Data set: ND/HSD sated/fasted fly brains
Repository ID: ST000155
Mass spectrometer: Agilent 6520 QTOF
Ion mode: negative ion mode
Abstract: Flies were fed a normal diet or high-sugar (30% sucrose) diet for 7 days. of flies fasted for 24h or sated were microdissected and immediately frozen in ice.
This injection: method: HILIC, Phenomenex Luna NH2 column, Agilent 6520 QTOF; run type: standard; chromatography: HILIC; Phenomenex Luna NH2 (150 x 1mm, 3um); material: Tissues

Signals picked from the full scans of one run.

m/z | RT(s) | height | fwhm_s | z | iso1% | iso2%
121.030 | 113 | 1.5e3 | 28 | - | - | -
311.904 | 113 | 6.8e2 | 6 | - | - | -
573.499 | 113 | 6.3e2 | 14 | - | - | -
571.497 | 114 | 1.4e3 | 29 | - | - | -
268.900 | 114 | 7.1e2 | 14 | - | - | -
402.992 | 114 | 5.8e2 | 11 | - | - | -
192.069 | 114 | 5.8e2 | 35 | - | - | -
165.020 | 115 | 1.2e3 | 14 | - | - | -
294.891 | 115 | 8.5e2 | 19 | - | - | -
196.904 | 115 | 7.7e2 | 13 | - | - | -
312.986 | 115 | 6.0e2 | 10 | - | - | -
951.570 | 115 | 5.8e2 | 17 | 1 | 79 | 82
318.149 | 115 | 5.5e2 | 20 | - | - | -
627.559 | 117 | 1.3e3 | 27 | - | - | -
346.878 | 118 | 6.0e2 | 18 | - | - | -
194.936 | 119 | 1.3e3 | 20 | - | - | -
214.912 | 119 | 8.3e2 | 41 | - | - | -
246.938 | 120 | 7.1e2 | 13 | - | - | -
421.152 | 120 | 5.7e2 | 23 | - | - | -
152.034 | 120 | 5.5e2 | 7 | - | - | -
388.818 | 120 | 5.5e2 | 9 | - | - | -
270.885 | 121 | 9.8e2 | 4 | - | - | -
194.905 | 122 | 1.2e3 | 20 | - | - | -
428.346 | 123 | 1.3e3 | 28 | - | - | -
600.531 | 123 | 1.1e3 | 29 | - | - | -
372.302 | 123 | 9.4e2 | 19 | - | - | -
357.112 | 123 | 7.4e2 | 9 | - | - | -
227.199 | 123 | 7.2e2 | 18 | - | - | -
489.137 | 123 | 6.8e2 | 32 | - | - | -
629.552 | 123 | 5.7e2 | 19 | - | - | -
623.567 | 124 | 1.1e3 | 12 | 1 | 59 | -
601.525 | 124 | 9.1e2 | 29 | - | - | -
403.319 | 125 | 1.0e3 | 26 | - | - | -
397.350 | 125 | 9.9e2 | 30 | - | - | -
253.027 | 125 | 8.2e2 | 14 | - | - | -
573.494 | 125 | 5.9e2 | 23 | - | - | -
655.417 | 125 | 5.6e2 | 18 | - | - | -
114.926 | 126 | 9.6e2 | 44 | - | - | -
651.605 | 126 | 7.2e2 | 22 | - | - | -
572.500 | 126 | 5.5e2 | 19 | - | - | -
563.551 | 127 | 1.3e3 | 32 | 1 | 37 | -
168.963 | 127 | 1.1e3 | 18 | - | - | -
621.318 | 127 | 7.7e2 | 28 | - | - | -
212.908 | 127 | 7.1e2 | 13 | - | - | -
1042.031 | 127 | 6.3e2 | 4 | - | - | -
348.322 | 127 | 6.1e2 | 14 | - | - | -
158.125 | 127 | 6.0e2 | 7 | - | - | -
362.291 | 127 | 5.9e2 | 18 | - | - | -
393.099 | 128 | 6.7e2 | 17 | - | - | -
243.179 | 128 | 6.1e2 | 30 | - | - | -
350.305 | 129 | 1.3e3 | 17 | - | - | -
535.518 | 129 | 7.5e2 | 25 | - | - | -
388.814 | 129 | 6.9e2 | 16 | - | - | -
289.054 | 130 | 9.4e2 | 13 | - | - | -
310.309 | 130 | 6.7e2 | 20 | - | - | -
352.318 | 131 | 8.3e2 | 16 | - | - | -
386.817 | 131 | 6.2e2 | 18 | - | - | -
591.581 | 132 | 6.5e2 | 22 | 1 | 52 | -
141.016 | 133 | 9.2e2 | 32 | - | - | -
241.071 | 133 | 5.9e2 | 6 | - | - | -
364.358 | 134 | 8.9e2 | 25 | - | - | -
289.050 | 134 | 7.0e2 | 6 | - | - | -
334.310 | 135 | 1.2e3 | 23 | - | - | -
253.093 | 136 | 1.1e3 | 22 | - | - | -
245.042 | 136 | 8.4e2 | 18 | - | - | -
209.070 | 137 | 8.4e2 | 8 | - | - | -
245.044 | 138 | 8.2e2 | 17 | - | - | -
309.299 | 139 | 8.6e2 | 16 | - | - | -
283.083 | 140 | 1.0e3 | 11 | - | - | -
152.035 | 140 | 5.5e2 | 31 | - | - | -
388.820 | 141 | 6.2e2 | 16 | - | - | -
138.940 | 141 | 5.7e2 | 25 | - | - | -
253.087 | 142 | 6.5e2 | 7 | - | - | -
112.985 | 144 | 1.6e3 | 22 | - | - | -
352.324 | 144 | 6.6e2 | 28 | - | - | -
284.269 | 144 | 5.9e2 | 13 | - | - | -
333.130 | 144 | 5.5e2 | 10 | - | - | -
350.306 | 145 | 1.4e3 | 26 | - | - | -
227.200 | 145 | 1.2e3 | 15 | - | - | -
129.091 | 145 | 8.7e2 | 20 | - | - | -
368.326 | 145 | 8.3e2 | 12 | - | - | -
192.902 | 146 | 1.6e3 | 21 | - | - | -
253.019 | 146 | 1.5e3 | 6 | - | - | -
208.070 | 146 | 1.5e3 | 6 | - | - | -
212.911 | 146 | 1.5e3 | 12 | - | - | -
241.071 | 146 | 1.2e3 | 9 | - | - | -
312.898 | 146 | 8.9e2 | 12 | - | - | -
390.816 | 146 | 8.2e2 | 18 | - | - | -
272.880 | 146 | 5.8e2 | 30 | - | - | -
185.152 | 146 | 5.6e2 | 18 | - | - | -
194.938 | 147 | 1.7e3 | 15 | - | - | -
137.936 | 147 | 1.5e3 | 7 | - | - | -
233.924 | 147 | 1.2e3 | 15 | - | - | -
234.923 | 147 | 1.1e3 | 10 | - | - | -
138.936 | 147 | 1.0e3 | 12 | - | - | -
117.002 | 147 | 9.7e2 | 6 | - | - | -
330.846 | 147 | 8.8e2 | 11 | - | - | -
246.937 | 147 | 8.2e2 | 16 | - | - | -
150.064 | 147 | 5.5e2 | 8 | - | - | -
230.915 | 147 | 5.5e2 | 10 | - | - | -
116.962 | 148 | 1.4e3 | 15 | - | - | -
161.030 | 148 | 9.9e2 | 8 | - | - | -
794.005 | 148 | 9.5e2 | 18 | - | - | -
430.830 | 148 | 7.2e2 | 11 | - | - | -
709.946 | 148 | 7.1e2 | 10 | - | - | -
348.853 | 148 | 6.6e2 | 11 | - | - | -
119.135 | 148 | 6.1e2 | 21 | - | - | -
330.995 | 148 | 5.9e2 | 10 | - | - | -
1031.977 | 149 | 1.5e3 | 16 | 1 | 36 | -
412.822 | 149 | 9.0e2 | 10 | - | - | -
169.962 | 149 | 6.3e2 | 9 | - | - | -
271.875 | 149 | 5.8e2 | 9 | - | - | -
157.065 | 149 | 5.7e2 | 9 | - | - | -
115.040 | 149 | 5.5e2 | 15 | - | - | -
1016.989 | 150 | 1.7e3 | 16 | - | - | -
261.065 | 150 | 1.7e3 | 8 | - | - | -
274.880 | 150 | 1.3e3 | 12 | - | - | -
1010.023 | 150 | 1.2e3 | 15 | - | - | -
177.042 | 150 | 1.2e3 | 18 | - | - | -
827.991 | 150 | 1.2e3 | 17 | - | - | -
706.994 | 150 | 9.1e2 | 27 | - | - | -
1036.061 | 150 | 8.8e2 | 18 | - | - | -
312.985 | 150 | 8.5e2 | 11 | - | - | -
196.993 | 150 | 8.1e2 | 10 | - | - | -
176.928 | 150 | 7.7e2 | 12 | - | - | -
896.017 | 150 | 7.5e2 | 26 | - | - | -
115.076 | 151 | 1.4e3 | 24 | - | - | -
200.990 | 151 | 8.9e2 | 11 | - | - | -
390.965 | 151 | 7.4e2 | 10 | - | - | -
1008.036 | 151 | 6.9e2 | 12 | - | - | -
158.125 | 151 | 6.2e2 | 26 | - | - | -
374.847 | 151 | 6.0e2 | 14 | - | - | -
193.051 | 152 | 7.0e2 | 14 | - | - | -
214.909 | 152 | 6.0e2 | 10 | - | - | -
372.864 | 152 | 5.9e2 | 7 | - | - | -
311.903 | 153 | 9.3e2 | 13 | - | - | -
371.869 | 153 | 8.9e2 | 12 | - | - | -
291.100 | 153 | 6.4e2 | 12 | - | - | -
940.002 | 154 | 1.6e3 | 15 | - | - | -
234.921 | 154 | 1.1e3 | 15 | - | - | -
116.928 | 154 | 1.0e3 | 15 | - | - | -
866.007 | 154 | 9.9e2 | 14 | - | - | -
397.111 | 154 | 9.3e2 | 9 | - | - | -
239.004 | 154 | 7.7e2 | 10 | - | - | -
581.957 | 154 | 7.2e2 | 13 | - | - | -
211.133 | 154 | 6.9e2 | 7 | - | - | -
68.996 | 154 | 6.8e2 | 22 | - | - | -
386.820 | 154 | 6.0e2 | 21 | - | - | -
241.074 | 155 | 1.5e3 | 18 | - | - | -
962.997 | 155 | 1.5e3 | 13 | - | - | -
161.028 | 155 | 1.5e3 | 15 | - | - | -
994.031 | 155 | 1.2e3 | 17 | - | - | -
855.977 | 155 | 1.1e3 | 15 | - | - | -
412.110 | 155 | 1.0e3 | 11 | - | - | -
867.002 | 155 | 9.7e2 | 13 | - | - | -
256.235 | 155 | 8.7e2 | 35 | - | - | -
1008.022 | 155 | 7.5e2 | 6 | - | - | -
605.996 | 155 | 7.5e2 | 76 | - | - | -
1003.925 | 155 | 7.4e2 | 20 | - | - | -
437.266 | 155 | 7.2e2 | 12 | - | - | -
1017.978 | 155 | 7.1e2 | 16 | - | - | -
123.045 | 155 | 6.8e2 | 6 | - | - | -
117.000 | 155 | 6.7e2 | 5 | - | - | -
236.177 | 156 | 1.6e3 | 8 | - | - | -
199.170 | 156 | 9.5e2 | 44 | - | - | -
281.250 | 156 | 7.1e2 | 13 | - | - | -
248.176 | 156 | 5.6e2 | 6 | - | - | -
212.076 | 157 | 1.3e3 | 24 | - | - | -
138.019 | 157 | 9.2e2 | 26 | - | - | -
227.106 | 157 | 7.2e2 | 9 | - | - | -
461.312 | 157 | 6.9e2 | 4 | - | - | -
388.814 | 157 | 6.8e2 | 46 | - | - | -
319.149 | 157 | 6.1e2 | 29 | - | - | -
362.287 | 158 | 1.0e3 | 9 | - | - | -
261.060 | 159 | 8.7e2 | 7 | - | - | -
193.056 | 160 | 7.6e2 | 9 | - | - | -
194.902 | 160 | 6.0e2 | 11 | - | - | -
983.987 | 162 | 1.4e3 | 8 | - | - | -
210.921 | 164 | 1.8e3 | 19 | - | - | -
409.090 | 164 | 1.4e3 | 7 | - | - | -
288.908 | 164 | 9.9e2 | 16 | - | - | -
208.075 | 164 | 9.6e2 | 5 | - | - | -
227.202 | 164 | 8.5e2 | 17 | - | - | -
283.081 | 165 | 1.6e3 | 6 | - | - | -
409.095 | 165 | 1.1e3 | 13 | - | - | -
373.113 | 165 | 7.7e2 | 11 | - | - | -
114.925 | 167 | 7.6e2 | 26 | - | - | -
177.042 | 168 | 7.8e2 | 6 | - | - | -
521.159 | 168 | 5.5e2 | 7 | - | - | -
251.073 | 171 | 6.2e2 | 7 | - | - | -
117.000 | 171 | 5.6e2 | 13 | - | - | -
261.060 | 172 | 7.5e2 | 11 | - | - | -
193.053 | 174 | 1.2e3 | 17 | - | - | -
289.053 | 176 | 1.2e3 | 15 | - | - | -
212.911 | 176 | 6.2e2 | 15 | - | - | -
336.894 | 176 | 6.1e2 | 21 | - | - | -
235.182 | 177 | 1.1e3 | 28 | - | - | -
414.107 | 178 | 7.6e2 | 13 | - | - | -
489.136 | 178 | 7.5e2 | 18 | - | - | -
453.158 | 178 | 6.8e2 | 18 | - | - | -
